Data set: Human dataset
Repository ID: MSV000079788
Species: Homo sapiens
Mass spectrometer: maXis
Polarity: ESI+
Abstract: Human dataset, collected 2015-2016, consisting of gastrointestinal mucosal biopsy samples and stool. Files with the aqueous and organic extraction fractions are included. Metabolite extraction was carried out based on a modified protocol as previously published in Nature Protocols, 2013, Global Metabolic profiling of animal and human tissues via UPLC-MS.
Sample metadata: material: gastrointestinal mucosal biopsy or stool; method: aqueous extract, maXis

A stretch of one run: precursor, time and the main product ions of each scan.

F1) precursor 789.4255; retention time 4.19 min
strong [above 33% of base peak] | 129.1028; 789.4236
medium [8-33%] | 110.0705; 130.1090; 169.1005; 183.1080; 199.1035; 212.1724; 240.1311; 250.1189; 251.1172; 287.1440; 309.1534; 443.1879

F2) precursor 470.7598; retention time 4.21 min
strong [above 33% of base peak] | 120.0800
medium [8-33%] | 121.0847; 129.1018; 147.1114; 181.0951; 199.1061; 207.1123; 233.1640; 234.1653; 248.1581; 282.1408; 428.2464; 446.2598; 447.2621

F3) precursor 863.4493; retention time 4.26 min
strong [above 33% of base peak] | 173.1276; 183.1486; 201.1229; 211.1438; 272.1603
medium [8-33%] | 173.0914; 243.1071; 258.1088; 273.1612; 325.1891; 355.1952; 373.2072; 453.2411; 552.3096

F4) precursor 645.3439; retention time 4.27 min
strong [above 33% of base peak] | 110.0707; 120.0795; 129.1017; 136.0744; 155.0802; 183.1513; 197.1295; 213.0934; 217.1314; 242.1141; 245.1264; 310.2086; 389.1752; 432.2306

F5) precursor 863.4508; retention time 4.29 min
strong [above 33% of base peak] | 173.1279; 201.1231; 272.1608
medium [8-33%] | 129.1013; 173.0914; 183.1485; 199.1052; 211.1431; 243.1074; 259.0946; 325.1862; 373.2087; 453.2439; 552.3122

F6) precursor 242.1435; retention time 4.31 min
strong [above 33% of base peak] | 168.0665
medium [8-33%] | 115.0605; 116.0681; 151.0386; 169.0687; 170.0630
weak [below 8%] | 132.0875; 133.0953; 153.0386

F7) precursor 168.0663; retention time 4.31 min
strong [above 33% of base peak] | 115.0601; 116.0673
medium [8-33%] | 117.0659; 118.0707; 125.0203; 132.0884; 151.0369; 153.0393; 168.0665
weak [below 8%] | 127.0193; 130.0736; 133.0932; 138.0162; 143.0702

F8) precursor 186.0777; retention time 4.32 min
strong [above 33% of base peak] | 115.0601; 116.0672; 117.0657; 168.0654
medium [8-33%] | 118.0696; 125.0224; 132.0888; 133.0964; 149.0244; 151.0379; 152.0339; 153.0386; 169.0712; 170.0636

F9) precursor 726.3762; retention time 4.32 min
strong [above 33% of base peak] | 129.1081
medium [8-33%] | 130.1150; 171.0840; 185.1024; 213.0972; 226.1288; 240.1453; 241.1470; 244.1420; 294.1955; 344.1450; 423.2455; 544.2313; 726.3765

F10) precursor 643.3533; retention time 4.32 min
strong [above 33% of base peak] | 129.1090; 245.0895; 263.1523
medium [8-33%] | 102.0589; 104.0578; 114.0613; 171.0819; 217.0956; 219.0902; 227.0795; 230.1599; 243.1102; 264.1536; 358.1373

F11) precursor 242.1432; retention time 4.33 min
strong [above 33% of base peak] | 168.0662
medium [8-33%] | 115.0606; 116.0680; 151.0384; 169.0690; 170.0632
weak [below 8%] | 117.0679; 132.0874; 133.0953; 153.0380

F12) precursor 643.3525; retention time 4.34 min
strong [above 33% of base peak] | 102.0604; 129.1090; 263.1518
medium [8-33%] | 114.0614; 120.0876; 136.0820; 171.0844; 173.0989; 217.0926; 230.1605; 243.1109; 245.0874; 247.0826; 264.1548

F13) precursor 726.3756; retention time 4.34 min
strong [above 33% of base peak] | 129.1085; 240.1463
medium [8-33%] | 126.0618; 130.1129; 136.0799; 183.1571; 200.1483; 213.1000; 226.1289; 244.1435; 294.1971; 415.1850; 579.6629; 726.3724

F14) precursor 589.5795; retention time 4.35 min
strong [above 33% of base peak] | 110.0753; 120.0884; 129.1080; 136.0806; 173.1371; 201.1298; 228.1455
medium [8-33%] | 145.0658; 147.1232; 156.0846; 159.1196; 205.0714; 226.1253; 226.1624

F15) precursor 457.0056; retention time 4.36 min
strong [above 33% of base peak] | 110.0712; 120.0803; 129.1024; 143.0821; 185.0929; 213.0873; 235.1096
medium [8-33%] | 104.0527; 144.0826; 155.0790; 191.0853; 211.1400; 226.1544; 251.1495

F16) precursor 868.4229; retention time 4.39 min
strong [above 33% of base peak] | 110.0718; 129.1008; 141.1026; 157.0594; 227.0657; 231.1232; 353.1082; 412.1463; 422.1271; 440.1399; 551.1688; 654.7625; 848.4822
medium [8-33%] | 186.0850

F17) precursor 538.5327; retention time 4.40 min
strong [above 33% of base peak] | 120.0809; 129.1021
medium [8-33%] | 136.0774; 155.0818; 171.1147; 173.1314; 186.1237; 199.1068; 201.1235; 213.1337; 226.1524; 283.1758; 298.1351; 373.2209

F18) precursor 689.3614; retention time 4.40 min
strong [above 33% of base peak] | 110.0722; 120.0791; 129.1026; 324.1281
medium [8-33%] | 132.0991; 136.0740; 159.0793; 185.1665; 200.1366; 201.1203; 209.0988; 231.1719; 234.1215; 445.8996

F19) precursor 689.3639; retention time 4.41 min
strong [above 33% of base peak] | 110.0720; 120.0808; 129.1024; 130.1055; 157.1333; 185.0916; 227.1325; 231.1678; 266.1593; 324.1298; 325.1354; 347.1834
medium [8-33%] | 132.1003; 642.3558

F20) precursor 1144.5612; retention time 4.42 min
strong [above 33% of base peak] | 217.0827; 226.1556; 227.1011; 243.1336; 330.1662; 453.1971; 459.2052; 460.2091; 685.2990
medium [8-33%] | 129.1007; 254.1481; 353.2203; 431.2087; 443.1770

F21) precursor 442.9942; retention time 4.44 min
strong [above 33% of base peak] | 129.0981; 143.0771; 185.0857; 191.0799; 201.1175; 213.0795; 226.1477
medium [8-33%] | 104.0507; 155.0764; 156.0968; 183.1087; 229.1103; 283.1679; 382.2335

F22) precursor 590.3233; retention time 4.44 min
strong [above 33% of base peak] | 104.0505; 110.0680; 127.0828; 129.0985; 155.0769; 173.1231; 185.0872; 201.1180; 213.0819; 226.1488; 441.1873
medium [8-33%] | 187.1052; 191.0815; 528.3366

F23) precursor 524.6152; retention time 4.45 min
strong [above 33% of base peak] | 110.0696; 120.0779; 121.0791; 129.1000; 199.1013; 201.1146
medium [8-33%] | 130.1044; 139.0023; 176.1119; 187.1014; 213.0808; 222.0846; 226.1485; 240.1284

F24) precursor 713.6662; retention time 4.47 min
strong [above 33% of base peak] | 120.0774; 129.0986; 226.1485; 249.1164; 277.1095; 320.1130; 471.3177
medium [8-33%] | 102.0507; 186.0835; 207.1069; 213.0802; 284.1159; 364.1402; 642.3714

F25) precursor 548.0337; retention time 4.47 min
strong [above 33% of base peak] | 110.0685; 120.0783; 129.0984; 130.0815; 141.0974; 169.0907; 173.1234; 187.1390; 209.0957; 215.1323; 280.1314; 393.2116
medium [8-33%] | 147.1080; 298.1284

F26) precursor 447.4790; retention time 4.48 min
strong [above 33% of base peak] | 129.0992; 201.1163
medium [8-33%] | 104.0504; 120.0760; 127.0837; 141.0982; 143.0782; 147.1076; 155.0774; 183.1099; 185.0867; 213.0820; 283.1672; 344.1351

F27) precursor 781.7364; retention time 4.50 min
strong [above 33% of base peak] | 129.1033; 143.0810; 213.0876; 214.1174; 218.1119; 240.1361; 285.1559; 311.1690; 328.1972; 356.1904; 382.2054; 427.2257; 499.2645; 569.3044

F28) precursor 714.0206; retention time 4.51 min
strong [above 33% of base peak] | 110.0720; 120.0806; 129.1036; 149.0745; 173.1276; 185.0936; 191.0843; 201.1232; 226.1168; 226.1549; 227.1059; 277.1138; 372.1778; 538.2883

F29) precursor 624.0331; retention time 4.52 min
strong [above 33% of base peak] | 622.0295
medium [8-33%] | 540.0049
weak [below 8%] | 393.9683; 413.9760; 455.9855; 475.9944; 477.9887; 558.0164; 624.0324

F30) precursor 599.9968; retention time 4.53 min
strong [above 33% of base peak] | 110.0729; 120.0801; 129.1014; 183.1137; 183.1482; 187.1087; 201.1230
medium [8-33%] | 103.0559; 127.0835; 136.0735; 143.0773; 159.0778; 171.1129; 235.1158

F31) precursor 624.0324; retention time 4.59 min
strong [above 33% of base peak] | 622.0289
medium [8-33%] | 540.0048
weak [below 8%] | 331.9525; 393.9691; 415.9713; 455.9863; 475.9931; 477.9870; 558.0142; 624.0304

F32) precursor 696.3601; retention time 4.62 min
strong [above 33% of base peak] | 129.1019; 130.0654; 159.0912; 169.1327; 217.1201
medium [8-33%] | 104.0514; 110.0714; 120.0789; 132.0794; 136.0762; 170.0605; 226.1201; 245.1308; 430.2437

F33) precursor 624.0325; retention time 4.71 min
strong [above 33% of base peak] | 622.0293
medium [8-33%] | 540.0046
weak [below 8%] | 393.9688; 413.9750; 455.9855; 475.9927; 477.9891; 541.0051; 558.0153; 624.0315

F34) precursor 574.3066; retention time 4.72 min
strong [above 33% of base peak] | 110.0707; 120.0821; 129.1022; 159.0907; 166.0617; 185.1663; 186.1221; 220.1086; 237.1334; 251.1483; 350.2174
medium [8-33%] | 132.0791; 169.0960; 223.1553

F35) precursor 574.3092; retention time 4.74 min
strong [above 33% of base peak] | 110.0702; 120.0800; 129.1015; 141.1005; 159.0914; 185.1639; 186.1241; 187.1089; 226.1549; 237.1324; 251.1501; 469.2611
medium [8-33%] | 169.0962; 215.1027

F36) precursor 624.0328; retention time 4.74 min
strong [above 33% of base peak] | 622.0292
medium [8-33%] | 540.0053
weak [below 8%] | 393.9697; 413.9760; 455.9861; 475.9922; 477.9877; 558.0156; 624.0324

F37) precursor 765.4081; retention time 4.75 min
strong [above 33% of base peak] | 129.1014; 136.0745; 166.0638; 660.2865
medium [8-33%] | 104.0517; 110.0706; 159.0913; 169.0998; 191.1157; 201.1257; 216.0967; 224.1028; 258.1421; 428.1773

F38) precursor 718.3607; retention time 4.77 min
strong [above 33% of base peak] | 120.0823; 129.1025; 141.1027
medium [8-33%] | 104.0530; 157.0953; 171.1142; 173.1297; 212.1022; 242.1538; 244.1639; 258.1079; 300.2079; 338.1866; 346.1816

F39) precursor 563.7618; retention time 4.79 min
strong [above 33% of base peak] | 129.1010; 136.0764; 235.1169; 237.1229
medium [8-33%] | 110.0702; 120.0789; 159.0926; 192.1040; 193.1004; 213.0908; 238.1225; 265.1140; 400.1576; 497.2094

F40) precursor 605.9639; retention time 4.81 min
strong [above 33% of base peak] | 110.0714; 120.0793; 129.1021; 136.0746; 226.1562; 227.1036
medium [8-33%] | 173.0901; 185.0962; 207.1226; 216.0986; 225.0959; 228.1303; 247.1041; 484.2734

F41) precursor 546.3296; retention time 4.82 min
strong [above 33% of base peak] | 129.1019; 143.0792; 213.0867; 242.1847; 260.1957
medium [8-33%] | 104.0534; 159.0898; 183.1124; 185.0932; 187.1036; 209.1231; 215.1362; 243.1715; 546.3294

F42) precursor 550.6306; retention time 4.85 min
strong [above 33% of base peak] | 110.0699; 120.0794; 129.1021; 158.1012; 169.0959; 171.1094; 173.1256; 201.1224; 203.1209; 213.0869
medium [8-33%] | 155.0781; 173.0896; 226.1556; 330.1348

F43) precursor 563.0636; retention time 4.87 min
strong [above 33% of base peak] | 120.0796; 129.1011
medium [8-33%] | 110.0730; 115.0857; 130.1061; 136.0741; 155.0819; 159.0915; 211.1462; 240.1319; 243.1460; 268.1281; 270.1770; 467.2224

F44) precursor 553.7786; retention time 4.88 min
strong [above 33% of base peak] | 110.0727; 129.1006; 158.1013; 183.1488; 203.1182; 213.0886
medium [8-33%] | 136.0737; 155.0807; 173.1303; 185.0966; 187.1059; 200.1395; 330.1322; 375.2094

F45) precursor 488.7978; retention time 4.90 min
strong [above 33% of base peak] | 129.1023; 136.0745; 169.1334; 183.1489; 211.1442; 217.1364; 292.1645; 342.2370
medium [8-33%] | 104.0518; 170.1349; 245.1300; 245.1828; 267.1152; 391.2317

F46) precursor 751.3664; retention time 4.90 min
strong [above 33% of base peak] | 129.1012; 172.0703; 198.0891; 315.1646
medium [8-33%] | 120.0800; 127.0495; 155.0472; 181.0968; 218.1143; 226.0830; 226.1540; 269.1222; 277.1190; 316.1651

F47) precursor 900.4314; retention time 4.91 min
strong [above 33% of base peak] | 102.0552; 172.0606; 231.0960; 259.0921; 301.1012; 430.1422; 596.2185; 685.2623
medium [8-33%] | 144.0644; 241.0814; 256.1301; 614.2340; 692.3837; 692.7221

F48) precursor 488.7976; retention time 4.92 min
strong [above 33% of base peak] | 129.1021; 136.0760; 169.1323; 183.1479; 211.1423; 217.1362; 256.1645; 267.1170; 292.1651; 342.2374
medium [8-33%] | 104.0535; 170.1360; 245.1286; 295.1070

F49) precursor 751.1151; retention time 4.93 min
strong [above 33% of base peak] | 110.0720; 120.0799; 129.1013; 155.0814; 315.1617
medium [8-33%] | 136.0751; 171.0760; 172.0738; 186.1200; 198.0858; 215.1370; 226.1200; 226.1553; 241.1337

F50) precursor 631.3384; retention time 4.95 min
strong [above 33% of base peak] | 110.0706; 129.1019; 159.0882; 166.0596; 186.1227; 209.1414; 213.0852; 220.1079; 223.1534; 226.1168; 227.1012; 237.1348; 240.1324; 350.2195

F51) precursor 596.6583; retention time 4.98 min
strong [above 33% of base peak] | 185.0906; 201.1225; 229.1168
medium [8-33%] | 104.0531; 129.1022; 157.0961; 167.0806; 173.1281; 183.1121; 258.1428; 300.1562; 316.1405; 404.2498; 503.3161

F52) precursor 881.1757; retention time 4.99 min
strong [above 33% of base peak] | 120.0796; 129.1019; 159.1124; 169.0964; 169.1320; 226.1157; 270.1436; 608.8613; 618.3724
medium [8-33%] | 159.0900; 201.0835; 227.1043; 425.2447; 654.3498

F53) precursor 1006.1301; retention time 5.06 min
strong [above 33% of base peak] | 120.0794; 129.1026; 283.1726
medium [8-33%] | 103.0532; 115.0841; 136.0740; 159.0898; 173.1266; 217.0779; 234.1010; 258.1093; 343.1537; 414.1938; 676.3396

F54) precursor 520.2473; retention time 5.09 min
strong [above 33% of base peak] | 110.0702; 120.0800; 136.0753; 166.0608; 235.1187; 237.1230
medium [8-33%] | 174.0899; 207.1243; 238.1250; 257.1376; 265.1216; 285.1348; 382.1902; 400.1602

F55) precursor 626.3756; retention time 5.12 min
strong [above 33% of base peak] | 623.0302; 624.0326
medium [8-33%] | 541.0074
weak [below 8%] | 110.0685; 129.1032; 133.0883; 159.0921; 169.0956; 169.1281; 477.9926; 512.2842; 540.0065; 542.0072; 622.0276

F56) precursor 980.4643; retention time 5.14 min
strong [above 33% of base peak] | 129.1021; 260.0853; 283.1745; 328.1848; 331.1249; 384.1494; 402.1595; 515.2446; 539.3278; 540.3284
medium [8-33%] | 213.1645; 232.1361; 346.1422; 442.2753

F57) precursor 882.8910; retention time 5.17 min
strong [above 33% of base peak] | 129.1015; 213.0847; 231.0620; 273.0707; 388.0974; 438.1762; 473.1844; 501.1818; 502.1765; 572.2175; 573.2177; 643.2561; 644.2623
medium [8-33%] | 110.0712

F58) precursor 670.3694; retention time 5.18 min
strong [above 33% of base peak] | 110.0686; 129.1021; 622.0256; 623.0308; 670.3758
medium [8-33%] | 101.1036; 120.0785; 136.0756; 144.0757; 181.1056; 185.0907; 195.1082; 259.0934; 435.1707

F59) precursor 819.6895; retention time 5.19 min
strong [above 33% of base peak] | 110.0726; 129.1014; 159.0900; 173.0935; 209.1367; 226.1550; 227.1034; 237.1344; 240.0984; 286.1385; 772.4356
medium [8-33%] | 102.0533; 213.0897; 230.1095

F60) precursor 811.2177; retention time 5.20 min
strong [above 33% of base peak] | 129.1027; 141.1052; 157.0955; 169.0973; 185.1273; 197.1269; 199.1085; 213.0858; 240.0961; 270.1450; 283.1369; 469.2852
medium [8-33%] | 227.1033; 228.1006
